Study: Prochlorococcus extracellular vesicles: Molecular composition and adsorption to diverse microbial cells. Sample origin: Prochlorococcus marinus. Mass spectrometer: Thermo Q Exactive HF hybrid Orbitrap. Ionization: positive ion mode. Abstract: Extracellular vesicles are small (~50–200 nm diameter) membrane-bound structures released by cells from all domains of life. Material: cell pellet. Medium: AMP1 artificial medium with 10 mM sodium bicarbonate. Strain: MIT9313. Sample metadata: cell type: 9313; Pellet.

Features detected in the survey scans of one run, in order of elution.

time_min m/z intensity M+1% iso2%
10.02 223.977 7.0e4 - -
10.02 214.974 6.9e4 - -
10.04 737.163 1.7e5 41 59
10.04 189.123 1.3e5 - -
10.04 244.129 1.3e5 - -
10.04 715.181 9.3e4 - -
10.04 115.059 8.8e4 - -
10.05 119.082 5.3e5 - -
10.05 226.180 1.4e5 - -
10.05 180.999 9.8e4 - -
10.07 88.076 5.8e5 - -
10.07 255.091 8.8e4 - -
10.07 122.097 7.0e4 - -
10.08 243.207 3.3e5 20 -
10.08 209.052 2.2e5 - -
10.08 170.092 1.9e5 - -
10.08 208.133 1.4e5 - -
10.08 235.129 1.3e5 - -
10.08 213.123 1.3e5 - -
10.08 235.143 8.1e4 - -
10.08 298.097 8.0e4 - -
10.08 134.081 7.9e4 - -
10.08 169.097 7.1e4 - -
10.08 239.149 6.9e4 - -
10.10 124.039 7.5e5 - -
10.10 164.126 1.8e5 - -
10.10 229.191 1.5e5 - -
10.10 250.129 1.1e5 - -
10.10 177.114 1.0e5 - -
10.10 272.295 9.5e4 - -
10.10 151.087 8.8e4 - -
10.10 149.023 7.2e4 - -
10.10 211.181 6.8e4 - -
10.11 129.102 1.3e5 - -
10.11 186.124 1.1e5 - -
10.11 123.092 1.0e5 - -
10.11 152.039 7.0e4 - -
10.11 199.181 6.9e4 - -
10.11 132.066 6.7e4 - -
10.13 175.108 5.3e5 - -
10.13 639.225 5.0e5 33 -
10.13 225.207 3.5e5 - -
10.13 224.128 3.3e5 - -
10.13 447.159 2.7e5 21 -
10.13 760.298 2.3e5 28 -
10.13 157.097 1.9e5 - -
10.13 276.196 1.4e5 - -
10.13 173.128 1.2e5 - -
10.13 166.054 1.0e5 - -
10.13 679.706 9.9e4 - -
10.13 304.175 9.3e4 - -
10.13 114.055 8.3e4 - -
10.13 178.098 8.3e4 - -
10.13 244.118 7.9e4 - -
10.13 163.075 7.2e4 - -
10.15 274.092 4.9e5 - -
10.15 239.139 4.2e5 18 -
10.15 436.145 2.4e5 - -
10.15 138.055 2.0e5 - -
10.15 821.359 1.5e5 39 -
10.15 214.071 1.5e5 - -
10.15 391.284 1.2e5 - -
10.15 158.081 1.2e5 - -
10.15 663.244 8.8e4 - -
10.15 383.218 8.4e4 - -
10.15 167.154 7.5e4 - -
10.15 721.691 7.4e4 - -
10.15 84.045 6.9e4 - -
10.15 415.212 6.7e4 - -
10.16 681.202 4.6e5 29 -
10.16 194.085 4.1e5 - -
10.16 204.087 1.9e5 - -
10.16 126.055 1.9e5 - -
10.16 165.064 1.7e5 - -
10.18 719.184 2.6e5 55 -
10.18 292.102 1.3e5 - -
10.18 518.135 9.9e4 - -
10.18 668.721 7.5e4 - -
10.20 246.181 1.5e5 - -
10.20 172.072 1.1e5 - -
10.20 313.176 1.1e5 - -
10.20 224.054 8.9e4 - -
10.20 868.322 8.2e4 - -
10.20 891.305 7.9e4 - -
10.20 192.087 6.9e4 - -
10.21 302.117 2.5e5 - -
10.21 142.119 1.2e5 - -
10.21 715.288 1.2e5 - -
10.21 741.164 9.8e4 - -
10.21 764.177 9.2e4 - -
10.21 191.093 9.0e4 - -
10.21 228.196 7.7e4 - -
10.21 111.075 7.1e4 - -
10.23 156.042 6.3e5 - -
10.23 140.068 6.2e5 - -
10.23 172.116 4.7e5 - -
10.23 128.954 4.0e5 - -
10.23 110.055 3.0e5 - -
10.23 257.147 2.7e5 - -
10.23 168.065 1.7e5 - -
10.23 152.047 1.3e5 - -
10.23 141.077 8.2e4 - -
10.23 166.139 7.1e4 - -
10.24 721.187 1.6e5 66 -
10.24 400.244 1.1e5 - -
10.24 763.175 9.5e4 - -
10.24 230.140 9.1e4 - -
10.26 701.187 2.5e5 45 -
10.26 890.303 2.3e5 - -
10.26 786.164 1.8e5 30 -
10.26 193.134 9.2e4 - -
10.26 826.176 6.7e4 - -
10.27 186.076 1.8e5 - -
10.29 161.092 4.0e5 - -
10.29 176.139 3.3e5 - -
10.29 144.066 2.0e5 - -
10.29 143.120 9.4e4 - -
10.29 190.155 9.4e4 - -
10.29 186.222 7.2e4 - -
10.31 165.064 1.7e5 - -
10.31 224.113 1.5e5 - -
10.31 140.011 7.7e4 - -
10.32 247.058 5.7e5 - -
10.32 188.054 2.8e5 - -
10.32 349.110 2.8e5 - -
10.32 198.062 9.8e4 - -
10.32 310.054 9.3e4 - -
10.32 157.028 7.8e4 - -
10.32 195.088 7.4e4 - -
10.34 167.076 2.5e5 - -
10.34 838.294 7.3e4 - -
10.34 270.148 7.2e4 - -
10.35 275.091 2.6e5 - -
10.35 200.078 1.6e5 - -
10.35 204.049 1.1e5 - -
10.35 184.083 6.8e4 - -
10.37 183.071 2.9e5 - -
10.37 198.185 6.9e4 - -
10.38 273.148 1.1e5 - -
10.38 129.139 1.1e5 - -
10.38 208.039 1.0e5 - -
10.38 321.115 9.3e4 - -
10.38 393.155 9.3e4 - -
10.38 236.113 8.1e4 - -
10.40 142.098 2.6e5 - -
10.41 419.233 1.5e5 - -
10.43 162.076 4.0e5 - -
10.43 165.064 2.3e5 - -
10.43 97.029 2.3e5 - -
10.43 163.060 2.1e5 - -
10.43 134.081 1.8e5 - -
10.43 299.059 1.6e5 - -
10.43 230.113 1.5e5 - -
10.43 85.029 1.3e5 - -
10.43 241.155 9.8e4 - -
10.43 127.039 8.5e4 - -
10.43 261.115 8.2e4 - -
10.43 145.050 7.5e4 - -
10.45 111.092 4.1e5 - -
10.45 93.055 3.2e5 - -
10.45 358.171 2.6e5 - -
10.45 244.264 2.4e5 - -
10.45 146.980 2.2e5 - -
10.45 94.546 2.1e5 - -
10.45 221.128 1.8e5 - -
10.45 98.061 1.8e5 - -
10.45 178.109 9.0e4 - -
10.45 358.083 8.0e4 - -
10.45 171.088 7.4e4 - -
10.45 159.113 6.7e4 - -
10.45 286.150 6.7e4 - -
10.46 228.207 1.6e5 - -
10.46 113.091 1.2e5 - -
10.46 146.118 8.8e4 - -
10.46 245.186 8.5e4 - -
10.46 223.192 8.4e4 - -
10.46 128.071 8.1e4 - -
10.46 144.928 7.1e4 - -
10.48 182.077 6.8e5 - -
10.48 247.129 8.5e4 - -
10.48 380.065 7.0e4 - -
10.49 457.112 3.8e5 18 -
10.49 488.178 1.4e5 - -
10.51 825.175 9.9e4 - -
10.52 307.081 4.9e5 15 21
10.52 266.067 3.1e5 - -
10.52 88.051 2.7e5 - -
10.52 305.138 2.5e5 - -
10.52 306.047 7.7e4 - -
10.54 142.119 1.2e5 - -
10.55 453.051 6.8e4 - -
10.57 362.138 2.9e5 - -
10.57 155.129 1.2e5 - -
10.57 130.061 1.1e5 - -
10.57 112.062 7.7e4 - -
10.57 425.145 7.6e4 - -
10.57 180.087 7.3e4 - -
10.57 212.165 7.2e4 - -
10.59 186.106 1.4e5 - -
10.59 94.547 1.4e5 - -
